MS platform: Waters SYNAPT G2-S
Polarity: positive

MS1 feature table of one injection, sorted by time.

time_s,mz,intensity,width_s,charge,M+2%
209,117.0700,8.9e2,26,-,-
209,425.2335,7.7e2,21,-,-
209,369.2218,6.8e2,46,-,-
212,464.0798,6.6e3,24,1,-
212,308.0896,3.3e3,16,-,-
212,351.6826,1.9e3,24,2,-
212,452.2480,1.5e3,24,-,-
212,282.1195,1.3e3,21,-,-
212,265.1287,1.1e3,38,-,-
212,433.0954,1.1e3,21,-,-
212,145.0623,1.1e3,24,-,-
212,543.7849,9.2e2,21,-,-
212,133.0608,6.6e2,41,-,-
217,350.1199,7.8e3,14,-,-
217,185.0981,6.8e3,21,-,-
217,186.1055,6.7e3,14,-,-
217,412.2469,6.3e3,26,2,-
217,230.0955,4.1e3,17,-,-
217,423.2367,2.8e3,29,2,-
217,380.1943,2.3e3,26,-,-
217,252.0743,1.9e3,21,-,-
217,440.7561,1.8e3,33,-,-
217,490.2254,9.4e2,29,-,-
217,122.0714,9.0e2,34,-,-
221,280.1219,6.3e3,22,-,-
221,468.2437,3.4e3,29,-,-
221,427.7313,2.3e3,21,-,-
221,557.2496,1.6e3,34,2,-
221,204.0867,1.5e3,26,-,-
221,455.7624,1.5e3,29,-,-
221,127.0327,1.4e3,24,-,-
221,138.9640,6.8e2,50,-,-
221,192.9487,6.6e2,58,-,-
221,426.1982,6.1e2,38,-,-
226,276.1796,2.3e3,21,-,-
226,151.9224,1.3e3,230,-,-
226,421.2164,1.2e3,17,-,-
226,401.2170,1.1e3,41,-,-
226,363.1640,1.1e3,38,-,-
226,427.2514,8.6e2,26,-,-
